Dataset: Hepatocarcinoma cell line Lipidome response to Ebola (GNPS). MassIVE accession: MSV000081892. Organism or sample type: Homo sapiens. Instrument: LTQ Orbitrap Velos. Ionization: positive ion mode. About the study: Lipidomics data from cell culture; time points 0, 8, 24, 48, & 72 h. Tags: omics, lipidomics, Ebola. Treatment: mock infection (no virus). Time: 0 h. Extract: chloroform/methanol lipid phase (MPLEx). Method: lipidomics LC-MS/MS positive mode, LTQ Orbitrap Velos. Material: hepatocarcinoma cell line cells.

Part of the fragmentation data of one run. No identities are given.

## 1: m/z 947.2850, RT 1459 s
[
98.9748, 6
184.0737, 100
185.0766, 9
261.2322, 6
281.1369, 6
297.7440, 7
302.2457, 6
326.1648, 5
344.2844, 6
379.6699, 5
465.7246, 7
474.4829, 7
530.3503, 20
531.6366, 6
540.2386, 6
542.5242, 6
580.7604, 5
680.6281, 35
804.6267, 35
849.7266, 6
863.7046, 7
]

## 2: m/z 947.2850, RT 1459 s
[
863.8478, 100
866.1085, 4
866.9448, 4
885.8669, 4
887.8027, 5
888.7220, 9
889.7735, 6
911.8012, 4
929.7644, 7
930.9214, 7
931.8027, 5
]

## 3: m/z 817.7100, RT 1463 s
[
184.0497, 100
185.0736, 27
186.0659, 9
798.8875, 4
799.8032, 26
]

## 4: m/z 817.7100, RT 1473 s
[
184.0475, 100
185.0505, 24
186.0615, 9
757.6870, 4
798.9957, 4
799.8365, 28
]

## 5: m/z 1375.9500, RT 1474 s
[
476.2751, 24
488.9225, 19
547.8436, 18
551.0879, 28
574.3430, 27
576.8754, 49
577.6118, 18
641.5178, 31
743.5215, 21
837.8407, 65
866.5906, 18
979.6521, 37
1012.3573, 18
1021.0486, 33
1034.0592, 24
1132.1975, 24
1175.1965, 25
1177.0433, 22
1186.2231, 25
1190.1086, 37
1201.9008, 20
1245.2023, 22
1246.2957, 26
1291.1438, 55
1303.3688, 36
1304.8853, 24
1315.6440, 45
1316.4448, 26
1319.8660, 21
1337.7979, 30
1340.1768, 29
1344.0078, 18
1353.9158, 35
1357.4932, 89
1358.2139, 100
1359.1652, 44
]

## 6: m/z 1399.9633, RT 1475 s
[
547.4803, 21
548.6001, 33
549.5209, 19
550.5538, 18
551.4969, 8
565.1675, 10
573.5584, 6
575.6956, 17
576.5706, 35
577.6610, 25
578.6743, 13
796.6566, 6
806.6591, 8
807.5073, 12
821.6031, 23
822.5139, 73
823.5624, 90
824.5507, 63
825.5448, 17
826.8395, 5
832.7086, 6
833.5577, 6
834.5442, 6
835.5638, 12
837.5895, 8
847.1792, 5
848.3412, 6
849.6176, 15
850.5953, 73
851.6606, 100
852.5876, 57
853.5756, 22
877.6953, 6
1340.0632, 6
1381.1254, 6
1382.0773, 11
]

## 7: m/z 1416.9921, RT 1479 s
[
569.2564, 17
580.6023, 19
773.3273, 15
825.7545, 20
840.9944, 61
851.6459, 45
852.6091, 33
853.4825, 30
868.4742, 23
871.6886, 27
876.8706, 25
922.7329, 20
968.7526, 16
1039.8522, 17
1126.1285, 16
1157.7415, 22
1162.7097, 18
1174.9662, 21
1258.4597, 18
1284.8683, 21
1286.9851, 16
1294.8350, 16
1326.8337, 32
1331.5492, 34
1332.5114, 25
1342.4708, 35
1353.7966, 24
1356.2421, 30
1357.1798, 25
1359.5955, 25
1373.4510, 29
1381.5880, 30
1389.0656, 28
1398.5975, 100
1399.3727, 49
1400.2697, 38
]

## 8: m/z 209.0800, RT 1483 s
[
149.0288, 100
167.0349, 60
182.1917, 8
191.0019, 95
]

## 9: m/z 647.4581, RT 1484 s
[
147.1172, 1
189.1643, 1
291.1152, 1
347.1780, 5
348.1812, 1
385.2302, 2
403.2410, 2
441.2929, 14
442.2959, 3
591.3974, 3
592.4014, 1
647.4597, 100
]

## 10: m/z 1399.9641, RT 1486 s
[
547.5471, 18
549.6893, 19
553.2244, 23
565.1533, 72
575.4155, 39
576.6707, 17
577.6512, 31
579.4033, 19
593.3004, 30
704.4308, 21
753.4182, 42
807.3226, 100
819.4583, 75
821.5320, 76
822.4625, 47
823.5415, 42
824.7083, 37
825.5571, 63
833.6506, 26
835.5533, 26
837.7087, 19
847.5458, 73
849.5042, 24
850.5742, 77
851.6901, 44
852.7233, 32
853.6315, 34
1145.8181, 24
1314.9001, 26
1326.8265, 24
1339.7023, 31
1341.7113, 34
1356.0319, 23
1364.1592, 27
1381.6689, 58
1382.3599, 38
]

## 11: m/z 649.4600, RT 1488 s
[
347.3350, 5
348.3419, 5
385.3552, 7
386.3325, 9
441.4806, 50
442.4087, 100
443.3503, 9
591.7345, 6
592.5571, 41
593.5654, 6
]

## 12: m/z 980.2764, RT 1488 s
[
147.0655, 14
149.0450, 80
167.0553, 12
207.0329, 15
209.0116, 5
221.0845, 93
225.0432, 64
239.0950, 35
267.0003, 14
281.0514, 100
285.0098, 32
295.1031, 6
299.0620, 81
324.9876, 5
326.9666, 11
341.0178, 92
344.9770, 19
355.0704, 95
359.0289, 82
400.9852, 17
415.0376, 44
418.9958, 6
429.0899, 21
475.0011, 10
503.1055, 3
]

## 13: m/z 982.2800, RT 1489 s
[
147.0658, 24
149.0450, 96
151.0411, 10
167.0551, 17
207.0340, 17
221.0848, 100
222.0859, 22
223.0816, 18
225.0433, 64
226.0426, 14
239.0955, 25
267.0027, 9
281.0516, 86
282.0511, 29
283.0486, 18
285.0102, 32
299.0627, 71
300.0630, 22
301.0608, 17
341.0183, 74
342.0185, 27
343.0189, 31
344.9773, 11
355.0708, 60
356.0682, 25
357.0671, 29
359.0292, 53
360.0293, 26
361.0263, 30
401.9889, 8
402.9792, 9
415.0383, 33
416.0363, 19
417.0346, 21
429.0912, 15
431.0869, 12
]

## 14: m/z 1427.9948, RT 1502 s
[
548.4786, 3
549.4984, 4
575.5809, 12
576.5425, 26
577.5472, 21
578.5295, 11
579.5061, 3
603.6383, 4
605.6742, 3
822.5518, 8
823.5403, 11
824.5557, 7
832.5596, 5
833.6216, 7
834.5951, 4
835.5737, 4
847.5651, 4
849.5647, 28
850.5831, 74
851.5592, 100
852.5554, 67
853.5636, 18
877.5900, 4
878.6516, 10
879.6105, 13
880.6344, 8
]

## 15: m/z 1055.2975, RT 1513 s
[
147.0650, 12
149.0452, 76
151.0420, 7
207.0320, 14
221.0847, 100
222.0850, 17
223.0821, 10
225.0434, 39
226.0444, 9
227.0370, 9
239.0954, 31
266.9998, 18
281.0515, 82
282.0530, 18
283.0499, 21
285.0100, 36
286.0091, 8
287.0076, 8
299.0623, 65
300.0626, 13
301.0606, 14
341.0182, 55
342.0187, 21
343.0166, 17
344.9768, 14
355.0704, 78
356.0717, 31
357.0672, 29
359.0294, 43
360.0270, 16
361.0263, 12
400.9814, 11
402.9794, 11
415.0365, 16
416.0356, 11
417.0368, 12
]

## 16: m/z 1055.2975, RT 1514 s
[
147.0655, 19
149.0450, 77
167.0561, 11
189.0136, 5
207.0323, 12
221.0845, 83
222.0855, 21
225.0433, 56
226.0435, 10
239.0952, 35
240.0965, 9
266.9998, 17
281.0515, 83
282.0517, 23
283.0319, 6
285.0101, 48
286.0109, 11
299.0619, 63
300.0619, 27
324.9832, 5
326.9676, 7
341.0180, 47
342.0185, 22
344.9780, 9
345.9753, 8
355.0704, 100
356.0715, 43
359.0293, 47
360.0295, 24
400.9848, 17
401.9856, 9
415.0382, 30
416.0388, 17
418.9945, 6
429.0915, 12
430.0945, 6
]

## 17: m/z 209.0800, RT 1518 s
[
149.0144, 100
167.0045, 56
182.2172, 8
190.0405, 4
191.0468, 84
]

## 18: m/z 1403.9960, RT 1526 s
[
550.5259, 26
551.6492, 46
578.7948, 23
579.5717, 20
580.6110, 21
666.4572, 15
685.3988, 17
823.6150, 52
824.6735, 75
825.6376, 62
826.5056, 92
827.6464, 32
835.5535, 19
851.5486, 31
852.6416, 100
853.7058, 98
854.6172, 86
855.6293, 25
856.5889, 17
879.7133, 28
922.8030, 18
985.8386, 19
1173.9344, 16
1229.2631, 20
1318.8058, 23
1331.6985, 15
1340.6359, 20
1342.8152, 16
1343.5438, 27
1344.3529, 31
1346.2579, 23
1367.9871, 21
1374.1376, 16
1385.6124, 51
1386.3270, 40
1387.1039, 29
]

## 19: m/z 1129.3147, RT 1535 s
[
147.0658, 15
149.0451, 86
167.0555, 15
207.0322, 15
209.0133, 10
221.0848, 100
222.0852, 17
223.0814, 13
225.0434, 71
226.0448, 12
239.0952, 34
266.9999, 15
281.0514, 74
282.0520, 21
283.0496, 14
285.0099, 48
286.0098, 12
299.0623, 64
300.0627, 20
301.0592, 13
326.9651, 9
341.0185, 60
342.0185, 25
343.0171, 19
344.9766, 16
355.0708, 83
356.0706, 30
357.0678, 28
359.0292, 55
360.0292, 24
361.0280, 20
400.9848, 19
415.0362, 18
416.0387, 11
417.0356, 11
429.0881, 13
]

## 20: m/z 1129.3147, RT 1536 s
[
147.0659, 14
149.0452, 83
150.0440, 7
167.0560, 13
207.0326, 14
209.0119, 8
221.0848, 100
222.0849, 20
225.0435, 70
226.0436, 13
239.0956, 39
240.0974, 5
266.9998, 18
281.0515, 83
282.0516, 26
285.0103, 50
286.0095, 11
299.0622, 66
300.0627, 23
326.9641, 11
341.0183, 73
342.0188, 27
344.9770, 18
345.9760, 5
355.0709, 91
356.0713, 42
359.0292, 62
360.0299, 28
400.9855, 22
401.9844, 8
415.0378, 20
416.0389, 15
418.9939, 7
429.0909, 18
430.0893, 10
460.9510, 5
]

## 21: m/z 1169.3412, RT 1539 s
[
685.5337, 7
705.7234, 7
858.4303, 10
869.3454, 10
870.9642, 9
877.5430, 7
884.2916, 19
887.8977, 9
907.7489, 7
914.9359, 7
941.9404, 7
954.7894, 10
977.9541, 7
999.8515, 13
1002.7059, 7
1006.7579, 7
1057.7251, 22
1066.0084, 7
1068.1013, 8
1080.2511, 12
1085.8933, 17
1092.2041, 8
1096.3234, 11
1107.1471, 10
1110.2473, 24
1112.7233, 15
1113.9437, 100
1115.0448, 63
1125.1025, 11
1130.6599, 8
1133.8770, 8
1136.1079, 13
1149.9802, 9
1152.1868, 59
1152.9503, 72
1153.9587, 9
]

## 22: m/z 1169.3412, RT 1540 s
[
605.6539, 7
725.6316, 6
779.6060, 4
799.5083, 4
828.9017, 6
866.8925, 5
869.8510, 5
917.8090, 5
931.7490, 6
1000.7809, 8
1015.8194, 5
1033.9498, 8
1036.9574, 9
1039.1866, 4
1040.1534, 5
1055.1477, 7
1057.7788, 8
1078.6700, 8
1081.8860, 8
1084.8282, 15
1093.0392, 5
1095.0409, 10
1106.3582, 7
1107.1783, 11
1109.3337, 29
1110.1287, 17
1111.1940, 16
1112.0247, 5
1113.9454, 100
1120.9812, 8
1125.9996, 6
1133.4139, 13
1135.0472, 6
1150.9932, 59
1151.9309, 49
1160.7498, 8
]

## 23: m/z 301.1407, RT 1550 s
[
123.1536, 10
126.9611, 7
135.0961, 4
137.0624, 16
167.1039, 6
168.0797, 6
179.2070, 8
183.1862, 4
187.1688, 27
189.1794, 15
193.1848, 5
195.2325, 7
197.1061, 9
199.2286, 12
208.2285, 5
209.2346, 5
213.0818, 11
214.1251, 4
227.1508, 12
232.2642, 8
241.2111, 32
243.1273, 4
244.9975, 38
255.1983, 20
283.1747, 100
284.0292, 27
]

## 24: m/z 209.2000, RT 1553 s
[
149.0153, 96
167.0493, 48
182.2342, 6
191.0123, 100
]

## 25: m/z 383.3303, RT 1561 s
[
107.0471, 4
109.1494, 3
123.0441, 5
135.1448, 3
137.0634, 6
157.0939, 7
163.0777, 5
177.2310, 3
179.1319, 3
181.1050, 3
193.0529, 4
209.1369, 4
211.1200, 3
213.1359, 5
223.1053, 4
229.1298, 4
239.0838, 5
247.3086, 7
251.1671, 5
253.1979, 9
267.1006, 4
271.1949, 4
281.2293, 4
283.1354, 4
285.3328, 3
295.1824, 7
309.1876, 6
323.2098, 21
324.2555, 3
325.2281, 4
327.1537, 34
337.3835, 6
339.0662, 3
347.2519, 7
365.2924, 71
383.3351, 100
]

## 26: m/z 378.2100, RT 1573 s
[
97.1350, 17
98.9594, 23
101.0546, 8
109.1093, 12
111.1114, 7
115.1212, 24
121.1291, 7
141.0942, 11
142.0374, 17
155.1879, 5
157.1054, 7
185.1831, 5
191.1829, 6
222.1643, 6
248.2371, 33
261.1565, 6
262.1295, 12
280.1407, 5
289.1183, 13
293.1690, 6
304.2067, 11
308.2260, 7
314.7041, 8
317.1840, 5
318.1030, 30
319.3064, 16
320.2363, 10
332.2044, 10
333.7219, 9
336.2311, 11
342.4038, 11
343.1566, 15
346.3017, 8
359.3599, 15
360.3425, 100
361.2274, 59
]

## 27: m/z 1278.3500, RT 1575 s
[
266.9133, 10
281.0653, 33
282.0966, 10
283.0605, 14
295.1265, 7
299.0201, 11
300.1067, 4
325.0568, 13
326.1215, 6
326.9944, 15
340.9695, 38
342.1562, 9
343.0895, 7
355.0720, 100
356.0518, 35
357.1824, 29
359.1627, 4
360.1880, 3
369.1339, 4
415.0939, 11
429.1489, 98
430.1925, 42
431.0923, 36
503.1216, 49
504.1699, 28
505.2065, 21
577.1318, 6
578.2413, 4
1146.6685, 4
1218.2197, 6
1243.2568, 6
1244.2621, 5
1245.2146, 4
1260.4542, 15
1261.4169, 20
]

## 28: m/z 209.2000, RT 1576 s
[
149.0501, 100
167.0653, 47
191.0358, 87
]

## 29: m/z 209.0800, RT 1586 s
[
149.0543, 100
167.0941, 56
191.0883, 91
]

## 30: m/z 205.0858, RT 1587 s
[
121.1008, 18
131.8384, 14
135.0808, 18
147.0054, 15
159.1172, 36
159.8890, 16
163.1126, 26
163.9702, 18
177.0908, 17
177.1280, 18
187.1121, 19
205.0866, 100
]

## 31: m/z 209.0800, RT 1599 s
[
149.0051, 100
167.0306, 47
182.2015, 6
191.0488, 79
]

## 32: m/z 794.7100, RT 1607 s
[
493.5089, 5
494.4954, 11
495.5165, 7
496.5284, 7
497.5522, 3
519.5388, 7
520.6218, 16
521.5891, 49
522.5646, 100
523.5377, 67
547.5654, 9
548.5395, 31
549.5674, 31
550.5705, 26
551.5579, 19
576.5912, 6
577.5870, 5
776.8701, 10
777.8356, 15
]

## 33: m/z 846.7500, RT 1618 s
[
311.2682, 3
521.4835, 4
522.5114, 9
523.4700, 7
545.4758, 3
546.5049, 10
547.5269, 26
548.5071, 53
549.5029, 55
550.5481, 8
551.6063, 8
572.5616, 4
573.5458, 25
574.5485, 75
575.5472, 84
576.5093, 16
577.5217, 18
600.5783, 7
601.5647, 8
602.5800, 6
603.5747, 8
811.7583, 19
828.8168, 8
829.7859, 100
]

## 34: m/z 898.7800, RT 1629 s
[
311.2810, 3
547.5802, 6
548.5775, 11
549.5652, 6
550.5751, 6
551.5559, 5
573.5786, 12
574.5859, 28
575.5921, 30
576.5690, 39
577.5797, 19
597.5472, 4
598.5792, 11
599.5619, 13
600.5801, 14
601.6099, 13
602.5895, 13
603.6179, 7
624.6071, 4
625.6254, 13
626.6050, 29
627.6194, 18
862.8549, 7
863.8549, 9
880.8550, 88
881.8413, 100
]

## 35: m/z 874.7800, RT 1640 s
[
547.5943, 4
548.5629, 7
549.6373, 5
573.5942, 28
574.6096, 73
575.6455, 74
576.6285, 85
577.6035, 50
601.6460, 25
602.6387, 65
603.6125, 49
604.6136, 5
605.6317, 3
838.8926, 7
839.8874, 15
856.9172, 53
857.9078, 100
]

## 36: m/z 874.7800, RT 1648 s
[
522.5091, 3
548.4790, 4
549.5314, 8
550.5261, 12
551.5690, 11
573.5433, 9
574.5499, 24
575.5404, 39
576.5479, 51
577.5189, 44
600.5673, 10
601.5560, 26
602.5654, 43
603.5767, 45
604.5964, 5
605.5714, 4
629.6362, 4
838.8427, 4
839.8210, 17
856.8297, 22
857.8154, 100
]

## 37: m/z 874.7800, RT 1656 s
[
272.2761, 3
289.2177, 5
290.2446, 3
524.6245, 4
549.5955, 41
550.5930, 100
551.5463, 82
552.3192, 5
573.5980, 6
574.5479, 13
575.5674, 29
576.5950, 25
577.5863, 33
578.6058, 33
579.5918, 29
599.5384, 6
600.5521, 17
601.5712, 26
602.5911, 21
603.6171, 26
604.6379, 12
605.6023, 12
628.6840, 5
629.6253, 5
838.9786, 4
839.8885, 18
856.9811, 21
857.8683, 92
]

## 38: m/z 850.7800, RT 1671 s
[
548.6580, 4
549.5567, 25
550.5896, 67
551.5906, 70
552.5935, 18
553.6337, 18
575.6242, 15
576.6157, 56
577.6290, 84
578.6173, 98
579.5828, 100
604.6445, 6
605.6959, 6
833.9017, 29
]

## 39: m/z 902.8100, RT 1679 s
[
549.4979, 7
550.5502, 16
551.5283, 9
575.5925, 4
576.5867, 8
577.6067, 17
578.5590, 24
579.5408, 16
601.5903, 15
602.5649, 37
603.5740, 39
604.5709, 35
605.5731, 30
627.5798, 6
628.5851, 22
629.5768, 27
630.5863, 13
631.5684, 14
866.7860, 6
867.9152, 19
884.8427, 42
885.8488, 100
]

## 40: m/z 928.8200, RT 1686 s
[
289.2936, 3
339.3638, 3
340.3486, 4
550.6333, 4
575.6174, 4
576.6736, 7
577.6395, 13
578.6308, 21
579.6267, 9
602.7092, 5
603.6971, 46
604.6639, 100
605.6496, 50
606.6609, 3
627.6563, 16
628.6463, 37
629.6541, 20
630.6528, 6
653.6773, 5
654.6823, 12
655.6891, 10
656.7178, 8
657.6848, 4
892.9539, 9
893.9592, 10
910.9590, 95
911.9496, 99
]
